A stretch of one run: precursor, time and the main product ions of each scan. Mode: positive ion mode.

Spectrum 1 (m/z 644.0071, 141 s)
644.0040 / 100%
641.4925 / 12%
641.2722 / 13%
641.0086 / 66%
602.0170 / 28%
531.2546 / 10%
486.9894 / 13%
449.1505 / 11%
140.9227 / 9%
126.9953 / 10%

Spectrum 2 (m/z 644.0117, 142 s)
644.0104 / 100%
641.5136 / 14%
641.0009 / 28%
602.0054 / 10%
462.7696 / 9%
459.7058 / 8%
407.6696 / 10%
351.3104 / 7%
298.9923 / 9%
162.9646 / 7%

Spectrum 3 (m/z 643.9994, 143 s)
641.0123 / 87%
607.3257 / 47%
603.0204 / 69%
602.0229 / 100%
563.8553 / 48%
562.0075 / 48%
494.7085 / 58%
481.9126 / 42%
366.8652 / 48%
243.9367 / 37%

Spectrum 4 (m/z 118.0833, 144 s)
118.0868 / 100%
115.4989 / 12%

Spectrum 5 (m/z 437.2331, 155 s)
437.2357 / 100%
413.0130 / 10%
388.8744 / 9%
360.4185 / 10%
288.0942 / 8%
273.9490 / 7%
250.9386 / 16%
222.0880 / 8%
207.0543 / 8%
149.0235 / 10%

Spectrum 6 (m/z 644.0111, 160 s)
644.0140 / 100%
641.5055 / 14%
640.9947 / 37%
640.9081 / 9%
622.0281 / 10%
602.0367 / 15%
474.9227 / 7%
422.8574 / 9%
265.8923 / 7%
260.9671 / 7%

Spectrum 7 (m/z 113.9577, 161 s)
108.9565 / 27%
90.9475 / 100%

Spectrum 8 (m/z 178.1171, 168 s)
166.0717 / 45%
149.0083 / 29%
142.9480 / 23%
140.0460 / 48%
131.0908 / 40%
128.9487 / 41%
119.0480 / 100%
119.0033 / 58%
114.9716 / 33%
91.0545 / 37%

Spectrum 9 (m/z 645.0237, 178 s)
642.0421 / 86%
641.0272 / 67%
535.4553 / 100%
487.8563 / 81%
485.3825 / 67%
359.2510 / 69%
331.8722 / 86%
302.8598 / 74%
247.9285 / 67%
188.9118 / 86%

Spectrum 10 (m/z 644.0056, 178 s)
642.0119 / 14%
641.0074 / 100%
622.0258 / 16%
617.9347 / 11%
592.4792 / 11%
562.9481 / 11%
560.8915 / 11%
463.0142 / 11%
335.9576 / 13%
327.0818 / 12%

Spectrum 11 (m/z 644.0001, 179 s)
641.5240 / 36%
641.0007 / 100%
602.0261 / 72%
583.2967 / 55%
482.8831 / 34%
455.3944 / 42%
374.9549 / 44%
373.1021 / 33%
334.9591 / 33%
289.1036 / 36%

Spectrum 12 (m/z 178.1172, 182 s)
178.1201 / 100%
172.9491 / 5%
170.9821 / 7%
167.0287 / 13%
119.0454 / 14%
119.0266 / 6%
92.0618 / 7%

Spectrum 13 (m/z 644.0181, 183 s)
644.0119 / 100%
641.0074 / 25%
602.0142 / 23%
592.9627 / 9%
592.8033 / 9%
471.6841 / 8%
463.9811 / 11%
389.8970 / 8%
354.9622 / 10%
352.9377 / 9%

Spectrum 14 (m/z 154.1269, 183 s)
154.1229 / 100%
140.5703 / 8%
130.0140 / 5%

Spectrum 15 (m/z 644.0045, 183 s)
642.0125 / 39%
641.0757 / 61%
640.9963 / 83%
626.5364 / 41%
602.0190 / 100%
563.2055 / 41%
456.0070 / 69%
410.3677 / 48%
393.9719 / 39%
129.0691 / 42%

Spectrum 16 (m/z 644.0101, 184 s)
644.0130 / 100%
641.4900 / 10%
641.0001 / 24%
639.9025 / 9%
602.0173 / 20%
542.0052 / 9%
478.7874 / 7%
459.5178 / 9%
440.7866 / 8%
321.0075 / 8%

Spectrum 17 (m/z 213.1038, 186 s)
206.9138 / 90%
196.1214 / 62%
190.9906 / 49%
162.0080 / 56%
154.1212 / 74%
150.9384 / 69%
133.0872 / 100%
125.9835 / 62%

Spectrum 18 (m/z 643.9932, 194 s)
642.0052 / 24%
641.2567 / 23%
641.0550 / 28%
641.0084 / 100%
602.5408 / 28%
602.0244 / 31%
497.9881 / 26%
338.7924 / 29%
331.1103 / 22%
252.9287 / 21%

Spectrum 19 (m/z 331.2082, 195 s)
331.2067 / 100%
329.1926 / 21%
304.9262 / 8%
301.8737 / 7%
288.9283 / 8%
231.0173 / 7%
227.2037 / 9%
184.9999 / 7%
153.0049 / 8%
149.0137 / 8%

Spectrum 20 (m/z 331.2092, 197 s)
331.2091 / 100%
329.1952 / 19%
327.0797 / 5%
308.9028 / 7%
300.0685 / 7%
280.9084 / 4%
215.0914 / 4%
215.0439 / 6%
202.0570 / 6%
106.0740 / 5%

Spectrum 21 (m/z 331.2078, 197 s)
331.2072 / 100%
329.1917 / 6%
318.8863 / 3%
312.9939 / 3%
308.0650 / 3%
306.9132 / 4%
252.8867 / 5%
224.1118 / 4%
219.0963 / 3%
186.0255 / 4%

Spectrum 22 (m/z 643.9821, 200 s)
641.0154 / 59%
640.9596 / 70%
550.7634 / 80%
507.2762 / 77%
393.4039 / 100%
383.9339 / 84%
350.0890 / 57%
327.7522 / 75%
270.9371 / 70%
256.8741 / 61%

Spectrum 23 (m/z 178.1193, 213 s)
172.9562 / 67%
168.0506 / 71%
167.0222 / 64%
146.0747 / 83%
138.0109 / 74%
137.9231 / 64%
136.9255 / 48%
119.0494 / 100%
91.0530 / 81%

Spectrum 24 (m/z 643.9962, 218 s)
641.0049 / 90%
615.3171 / 85%
606.9194 / 72%
604.0156 / 79%
602.0198 / 79%
498.8772 / 72%
304.2855 / 92%
256.9438 / 82%
250.8917 / 82%
176.9723 / 100%

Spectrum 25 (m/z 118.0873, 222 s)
118.0855 / 100%
76.0267 / 5%

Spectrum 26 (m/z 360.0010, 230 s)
338.9995 / 100%
319.9362 / 59%
314.2019 / 68%
288.1922 / 49%
286.3193 / 66%
249.1513 / 46%
245.0954 / 66%
222.0834 / 80%
187.0418 / 46%
100.9904 / 68%

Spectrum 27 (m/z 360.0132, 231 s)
343.0786 / 94%
339.2179 / 100%
317.8629 / 77%
298.2582 / 77%
295.2151 / 80%
235.9736 / 94%
213.9674 / 94%
161.0972 / 77%
138.9879 / 94%
136.0078 / 86%

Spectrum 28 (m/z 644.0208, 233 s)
644.0146 / 100%
641.0012 / 50%
602.0276 / 12%
443.7153 / 10%
393.9713 / 10%
348.4258 / 9%
319.0156 / 10%
303.8862 / 10%
302.9785 / 9%
163.0166 / 9%

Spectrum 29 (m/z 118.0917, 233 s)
76.9285 / 100%

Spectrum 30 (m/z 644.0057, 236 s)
582.9639 / 77%
575.9844 / 81%
515.8780 / 58%
390.9091 / 58%
331.2188 / 65%
321.1639 / 56%
310.9043 / 63%
296.1996 / 100%
208.9676 / 71%
174.0439 / 65%

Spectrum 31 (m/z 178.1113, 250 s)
175.8973 / 54%
159.0096 / 51%
158.9321 / 42%
155.9548 / 58%
153.9545 / 31%
149.0088 / 59%
140.9961 / 51%
123.1161 / 49%
119.0501 / 100%
89.9374 / 51%

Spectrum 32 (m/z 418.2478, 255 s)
418.2424 / 100%
416.2465 / 34%
395.0246 / 32%
394.7839 / 35%
282.1032 / 42%
228.0040 / 38%
211.0938 / 25%
203.0254 / 26%
190.9485 / 29%
180.1358 / 36%

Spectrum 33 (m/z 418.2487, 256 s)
418.2475 / 100%
416.1225 / 15%
400.1903 / 19%
372.2409 / 14%
371.2356 / 35%
366.9619 / 16%
350.0202 / 17%
265.9428 / 15%
136.9850 / 14%
101.0193 / 18%

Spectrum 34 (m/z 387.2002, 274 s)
387.1985 / 100%
374.8730 / 10%
359.2403 / 11%
359.0695 / 8%
302.0430 / 9%
291.9972 / 12%
260.1182 / 8%
185.0383 / 7%
136.9100 / 7%
136.0094 / 8%

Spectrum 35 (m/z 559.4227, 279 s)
559.4184 / 51%
546.5069 / 46%
364.8404 / 36%
348.3581 / 40%
291.2230 / 34%
210.9171 / 27%
175.1301 / 71%
118.0946 / 33%
117.0924 / 100%
87.0414 / 36%

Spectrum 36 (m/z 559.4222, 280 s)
559.4250 / 43%
541.3871 / 100%
533.7429 / 27%
425.3183 / 23%
419.0085 / 20%
321.3273 / 23%
233.1768 / 62%
175.1336 / 60%
118.0924 / 20%
117.0917 / 98%

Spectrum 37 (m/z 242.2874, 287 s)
240.2366 / 97%
201.0310 / 73%
191.0853 / 100%
132.8867 / 67%
119.0862 / 82%

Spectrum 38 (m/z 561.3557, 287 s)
561.3627 / 100%
529.8093 / 13%
481.0338 / 9%
470.9915 / 8%
387.9744 / 8%
326.1935 / 11%
293.0844 / 8%
213.1251 / 9%
173.0025 / 7%
131.0861 / 7%

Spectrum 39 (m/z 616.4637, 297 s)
616.4719 / 76%
599.4407 / 47%
540.0040 / 53%
393.9694 / 51%
287.9447 / 49%
269.9382 / 53%
247.9347 / 49%
246.9204 / 82%
245.9349 / 100%
227.9246 / 55%

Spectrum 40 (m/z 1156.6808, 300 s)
1156.6907 / 100%
946.5232 / 39%
945.5397 / 35%
714.4434 / 25%
669.4095 / 38%
556.3304 / 27%
443.2483 / 44%
426.2366 / 25%
425.2417 / 45%
212.1644 / 36%

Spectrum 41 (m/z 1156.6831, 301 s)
1156.6816 / 100%
945.5367 / 20%
602.3563 / 18%
556.3274 / 26%
538.3221 / 24%
488.2779 / 31%
443.2480 / 25%
425.2342 / 13%
212.1679 / 23%
184.1703 / 21%

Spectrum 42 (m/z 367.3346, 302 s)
367.3313 / 100%
349.3217 / 39%
333.8876 / 8%
322.1724 / 8%
321.1339 / 8%
293.9871 / 11%
278.9350 / 9%
273.0955 / 11%
218.8995 / 9%
166.1571 / 24%

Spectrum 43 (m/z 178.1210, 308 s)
178.1218 / 100%
131.0012 / 18%
122.0678 / 7%
119.0479 / 40%
91.0553 / 12%

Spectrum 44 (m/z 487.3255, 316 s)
487.3272 / 100%
418.1571 / 9%
357.0878 / 8%
346.9178 / 6%
341.2310 / 7%
273.0471 / 7%
236.2359 / 9%
232.8423 / 7%
142.9474 / 10%
113.9648 / 6%

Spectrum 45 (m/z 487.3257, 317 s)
487.3242 / 100%
466.2923 / 8%
453.2453 / 8%
438.3052 / 8%
375.1514 / 7%
330.2160 / 8%
314.2769 / 11%
313.2533 / 8%
265.0810 / 9%
261.1406 / 9%

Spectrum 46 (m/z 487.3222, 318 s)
487.3231 / 100%
484.0341 / 9%
445.2768 / 16%
432.6849 / 8%
408.0529 / 8%
382.0823 / 9%
357.1971 / 8%
275.2651 / 9%
187.0680 / 8%
155.1003 / 8%

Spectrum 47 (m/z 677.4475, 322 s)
677.4457 / 100%
639.0531 / 8%
582.8020 / 10%
574.9556 / 8%
481.8314 / 7%
462.2006 / 11%
458.7570 / 7%
407.2957 / 8%
371.2186 / 8%
156.0452 / 8%

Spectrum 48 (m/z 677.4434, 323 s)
677.4454 / 100%
674.4924 / 8%
643.4573 / 10%
637.4450 / 7%
634.9089 / 8%
566.5651 / 11%
346.9836 / 8%
322.2707 / 7%
275.9867 / 10%
178.9268 / 7%

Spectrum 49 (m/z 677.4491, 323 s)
677.4454 / 100%
674.4868 / 8%
647.3170 / 10%
614.3739 / 6%
508.5553 / 10%
290.8894 / 6%
175.1370 / 10%
174.1280 / 5%
155.0293 / 5%
131.9397 / 5%

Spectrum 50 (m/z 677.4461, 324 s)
677.4470 / 100%
603.3270 / 7%
598.0072 / 7%
596.5540 / 9%
371.1528 / 8%
308.0694 / 8%
300.9031 / 9%
294.8872 / 8%
274.9912 / 8%
227.2004 / 9%

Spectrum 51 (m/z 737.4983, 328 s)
737.5070 / 100%
660.4922 / 8%
598.3065 / 8%
459.0312 / 6%
279.2220 / 7%
277.1416 / 10%
233.1665 / 10%
218.1634 / 16%
174.9969 / 7%
171.0358 / 10%

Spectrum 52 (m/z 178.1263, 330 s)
163.0665 / 33%
136.9237 / 31%
119.0513 / 100%
118.9892 / 37%
91.0548 / 27%

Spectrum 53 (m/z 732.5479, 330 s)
732.5509 / 100%
716.5023 / 32%
715.5264 / 26%
581.0016 / 12%
354.7650 / 13%
349.2572 / 14%
307.1945 / 13%
293.0042 / 12%
118.0919 / 13%
117.0891 / 35%

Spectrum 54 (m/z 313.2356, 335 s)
313.2366 / 100%
297.2786 / 5%
289.1099 / 7%
267.2495 / 9%
253.1850 / 6%
181.1097 / 5%
123.1187 / 8%

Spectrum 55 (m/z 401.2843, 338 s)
401.2866 / 100%
378.0028 / 16%
377.0014 / 8%
371.8836 / 8%
336.9797 / 9%
236.9329 / 9%
186.0055 / 11%
168.9736 / 8%
119.9619 / 8%
115.9582 / 8%

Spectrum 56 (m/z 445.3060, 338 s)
443.2499 / 100%
407.3608 / 63%
379.1185 / 53%
364.9994 / 73%
323.1777 / 60%
230.8608 / 67%
217.0666 / 63%
117.0871 / 100%

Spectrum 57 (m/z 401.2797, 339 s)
401.2851 / 100%
399.2600 / 8%
388.0046 / 8%
387.0018 / 8%
259.0623 / 8%
247.9337 / 7%
203.9745 / 5%
187.9466 / 7%
152.9816 / 5%
115.9596 / 12%

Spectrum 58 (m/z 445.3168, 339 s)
445.3155 / 100%
443.3175 / 5%
433.0827 / 8%
426.3311 / 6%
403.1967 / 5%
389.3054 / 9%
369.1948 / 5%
298.9802 / 9%
217.1140 / 13%
121.1020 / 6%

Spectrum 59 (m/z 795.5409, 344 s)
795.5404 / 100%
793.5898 / 10%
792.6006 / 10%
791.5883 / 6%
729.9698 / 10%
680.0519 / 7%
675.7853 / 13%
369.2673 / 7%
198.8789 / 6%
120.0797 / 6%

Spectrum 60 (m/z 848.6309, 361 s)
848.6404 / 100%
581.4401 / 24%
562.3664 / 27%
541.3875 / 21%
523.3801 / 27%
445.2904 / 21%
353.2906 / 30%
319.2492 / 29%
233.1786 / 33%
168.9928 / 20%

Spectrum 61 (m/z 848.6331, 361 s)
848.6345 / 100%
827.1165 / 19%
587.0889 / 18%
560.9632 / 16%
253.0476 / 16%
184.0751 / 23%
174.9970 / 21%
159.1372 / 17%
125.0599 / 22%
117.0894 / 29%

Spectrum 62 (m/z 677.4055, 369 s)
677.4114 / 100%
674.5005 / 7%
633.9690 / 6%
621.2146 / 6%
539.4877 / 7%
508.4990 / 6%
329.1537 / 6%
305.0635 / 6%
297.1813 / 7%
226.8884 / 6%

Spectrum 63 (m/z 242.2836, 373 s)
242.2864 / 100%
201.1838 / 4%
143.1488 / 7%
85.0985 / 9%
83.0861 / 7%

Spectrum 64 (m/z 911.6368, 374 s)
911.6298 / 100%
909.5259 / 8%
908.6606 / 10%
828.4034 / 8%
387.2322 / 6%
380.0728 / 7%
348.1331 / 6%
283.2604 / 6%
275.1376 / 6%
142.9484 / 9%

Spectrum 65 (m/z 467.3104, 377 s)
467.3112 / 100%
465.2922 / 6%
463.8665 / 10%
426.0131 / 11%
405.8349 / 6%
301.9718 / 6%
186.1280 / 8%
166.9493 / 9%
133.0879 / 8%
85.1062 / 11%

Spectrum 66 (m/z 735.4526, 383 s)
735.4491 / 100%
721.5055 / 9%
689.4324 / 17%
631.3932 / 8%
569.3089 / 8%
487.7561 / 9%
437.0304 / 10%
339.2883 / 8%
300.1403 / 11%
144.0631 / 9%

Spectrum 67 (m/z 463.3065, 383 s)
463.3045 / 100%
434.8611 / 11%
415.1481 / 9%
328.2418 / 7%
327.1815 / 7%
279.7919 / 8%
249.1793 / 12%
247.2395 / 8%
208.9284 / 9%
115.0550 / 8%

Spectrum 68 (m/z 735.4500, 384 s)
735.4526 / 100%
710.2165 / 8%
690.4329 / 13%
689.4433 / 22%
677.3452 / 7%
644.0156 / 6%
329.1931 / 7%
216.1055 / 6%
188.1085 / 8%
87.0421 / 7%

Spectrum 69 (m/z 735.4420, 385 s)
735.4470 / 100%
725.9742 / 11%
690.1249 / 12%
689.4425 / 26%
589.3597 / 8%
573.3964 / 8%
525.0195 / 8%
184.0721 / 11%
159.1264 / 9%
87.0415 / 7%

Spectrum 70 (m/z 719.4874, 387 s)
719.4954 / 100%
716.5167 / 7%
702.8196 / 6%
692.0496 / 6%
541.5441 / 8%
519.2623 / 5%
361.1178 / 6%
242.2868 / 5%
164.9282 / 5%
117.0928 / 7%

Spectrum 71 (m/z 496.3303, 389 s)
496.3293 / 100%
494.5477 / 6%
493.2383 / 7%
481.3665 / 9%
435.2671 / 9%
229.0428 / 9%
165.9224 / 9%
117.0954 / 12%

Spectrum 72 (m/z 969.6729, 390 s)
969.6797 / 100%
926.0123 / 7%
709.3546 / 8%
659.4182 / 5%
535.7755 / 8%
520.2530 / 6%
426.7809 / 6%
355.0232 / 8%
159.1134 / 7%
141.0945 / 6%

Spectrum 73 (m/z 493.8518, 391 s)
476.2894 / 94%
475.2777 / 73%
452.9873 / 67%
433.2973 / 82%
364.1754 / 67%
283.2534 / 91%
215.1431 / 94%
168.9895 / 73%
117.0907 / 100%
109.0226 / 70%

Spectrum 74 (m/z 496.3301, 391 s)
496.3307 / 100%
490.2328 / 9%
489.8026 / 9%
466.3889 / 9%
350.8336 / 9%
311.0902 / 9%
215.1390 / 14%
186.1298 / 14%
175.1362 / 13%
117.0919 / 31%

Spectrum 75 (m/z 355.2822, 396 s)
355.2772 / 100%
349.3068 / 8%
333.3103 / 7%
332.2967 / 10%
331.3039 / 12%
295.2190 / 8%
279.2180 / 6%
115.0786 / 6%
79.0221 / 7%
77.0042 / 7%

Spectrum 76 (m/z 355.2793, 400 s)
355.2839 / 100%
353.2684 / 8%
333.3031 / 10%
331.3016 / 56%
313.2860 / 7%
130.0704 / 7%
128.0990 / 8%
115.0561 / 7%
111.0622 / 7%
95.0831 / 7%

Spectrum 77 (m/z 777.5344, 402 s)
777.5366 / 100%
773.5767 / 7%
769.8079 / 8%
698.2963 / 14%
467.9088 / 7%
367.2278 / 7%
325.9199 / 7%
240.2329 / 9%
162.9068 / 7%
125.0950 / 9%

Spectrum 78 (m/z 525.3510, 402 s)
525.3588 / 100%
523.3203 / 8%
510.4220 / 8%
509.4125 / 9%
507.7866 / 8%
279.1614 / 10%
233.1715 / 9%
190.9812 / 12%
173.0848 / 8%
89.0557 / 12%

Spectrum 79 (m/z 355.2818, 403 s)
355.2814 / 100%
353.2786 / 4%
353.2334 / 3%
349.3136 / 2%
331.3016 / 11%
313.2973 / 3%
311.2758 / 3%
281.1207 / 2%
148.0814 / 3%
131.0837 / 2%

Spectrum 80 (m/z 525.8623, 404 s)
525.8552 / 100%
327.2006 / 22%
302.7155 / 16%
247.1471 / 16%
244.1682 / 21%
177.1130 / 17%
175.1309 / 35%
157.1106 / 21%
117.0900 / 27%
89.0587 / 19%

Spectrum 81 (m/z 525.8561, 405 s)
525.8502 / 100%
523.5405 / 12%
487.7119 / 12%
328.2029 / 12%
283.2643 / 12%
187.0997 / 13%
184.0870 / 15%
174.0218 / 16%
134.9241 / 12%
89.0580 / 21%

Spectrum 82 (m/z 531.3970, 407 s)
529.3436 / 54%
522.2981 / 56%
450.3227 / 66%
438.8062 / 49%
379.0270 / 88%
361.0031 / 54%
357.0164 / 56%
291.2251 / 54%
211.1445 / 100%
168.0326 / 80%

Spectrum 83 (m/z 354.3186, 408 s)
354.3190 / 66%
332.2944 / 35%
331.2946 / 100%
314.2968 / 30%
313.2885 / 41%
308.9798 / 30%
295.2852 / 56%
235.1325 / 34%
191.1363 / 28%
149.0593 / 28%

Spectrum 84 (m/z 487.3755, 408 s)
485.3603 / 51%
476.4641 / 100%
445.1515 / 49%
186.1203 / 95%
148.1240 / 87%

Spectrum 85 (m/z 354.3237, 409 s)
352.3004 / 47%
332.3152 / 42%
331.3061 / 51%
313.2896 / 81%
214.8679 / 56%
183.1745 / 41%
147.0836 / 46%
128.1027 / 46%
104.0646 / 41%
75.0276 / 100%

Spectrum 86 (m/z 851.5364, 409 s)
851.5380 / 100%
847.5768 / 12%
842.5294 / 9%
805.5306 / 33%
617.3557 / 9%
371.7353 / 10%
349.1321 / 8%
299.2664 / 12%
198.0876 / 10%
87.0403 / 11%

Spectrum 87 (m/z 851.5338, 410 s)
851.5368 / 100%
806.5261 / 5%
805.5225 / 15%
690.4818 / 7%
682.3205 / 5%
413.3035 / 7%
213.1672 / 6%
203.1313 / 6%
183.0573 / 6%
87.0412 / 5%

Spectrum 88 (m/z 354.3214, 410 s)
349.3128 / 86%
332.3208 / 78%
331.3074 / 100%
278.0904 / 82%
228.2212 / 52%
224.9660 / 54%
131.0882 / 52%
121.0670 / 68%
117.1039 / 56%
117.0741 / 96%

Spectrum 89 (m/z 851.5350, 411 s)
851.5359 / 100%
806.5184 / 9%
806.4398 / 6%
805.5291 / 17%
763.4711 / 5%
283.2638 / 8%
271.1794 / 7%
203.1266 / 6%
153.0726 / 7%
115.0876 / 5%

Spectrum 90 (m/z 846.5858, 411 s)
846.5746 / 100%
805.5316 / 27%
592.0453 / 25%
435.2490 / 24%
351.0892 / 32%
252.1470 / 23%
203.1299 / 33%
173.0981 / 27%
120.0825 / 18%
87.0441 / 45%

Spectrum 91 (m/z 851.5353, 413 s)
851.5381 / 100%
848.5601 / 7%
847.6081 / 9%
806.5419 / 7%
805.5372 / 8%
746.4972 / 8%
588.4655 / 9%
524.5164 / 9%
349.0101 / 10%
196.7759 / 9%

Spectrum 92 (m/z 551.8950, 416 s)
529.9302 / 74%
481.7311 / 83%
328.1992 / 94%
314.1971 / 74%
313.2020 / 71%
302.3106 / 74%
274.9073 / 89%
273.1969 / 77%
244.1596 / 100%
176.1402 / 77%

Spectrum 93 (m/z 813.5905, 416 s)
810.4656 / 8%
742.8511 / 6%
579.1069 / 6%
504.9859 / 6%
439.7320 / 7%
231.1708 / 10%
185.0742 / 6%
184.0727 / 100%
184.0482 / 7%
157.1214 / 22%

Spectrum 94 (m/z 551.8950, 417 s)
543.8707 / 76%
313.1687 / 92%
302.7094 / 76%
258.9445 / 68%
256.2740 / 81%
231.0643 / 100%
225.0377 / 84%
210.9527 / 84%
171.0656 / 86%
118.0906 / 68%

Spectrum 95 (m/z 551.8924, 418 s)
543.3954 / 75%
487.3255 / 54%
386.7826 / 28%
302.7119 / 33%
291.2141 / 28%
234.1755 / 36%
175.1332 / 100%
118.0941 / 28%
89.0574 / 29%
81.0311 / 34%

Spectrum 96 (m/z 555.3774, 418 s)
555.3696 / 100%
544.7923 / 32%
511.9780 / 31%
457.1206 / 24%
321.8385 / 28%
303.2184 / 28%
277.1605 / 22%
233.1788 / 43%
195.1524 / 28%
178.0092 / 23%

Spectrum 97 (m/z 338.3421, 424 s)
338.3446 / 100%
336.1855 / 9%
321.3200 / 8%
237.2664 / 9%
184.1661 / 8%
121.0986 / 16%
111.0778 / 8%
97.1020 / 17%
96.0910 / 12%
84.0900 / 14%

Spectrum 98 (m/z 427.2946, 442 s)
384.1609 / 62%
371.1221 / 77%
149.0352 / 100%
137.1244 / 88%
136.0068 / 65%

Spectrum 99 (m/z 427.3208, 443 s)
407.9063 / 87%
284.8235 / 84%
283.2651 / 71%
273.0627 / 97%
211.0937 / 100%
163.1913 / 81%

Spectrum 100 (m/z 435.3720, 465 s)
349.9273 / 4%
267.1732 / 17%
247.0100 / 5%
219.1641 / 4%
199.1031 / 5%
116.9999 / 6%
116.9807 / 4%
99.1131 / 6%
98.9841 / 100%
89.0623 / 5%

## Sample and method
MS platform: maXis
Study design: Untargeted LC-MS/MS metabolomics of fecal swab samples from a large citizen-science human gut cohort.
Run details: run type: blank
Project: AmericanGut3K dataset
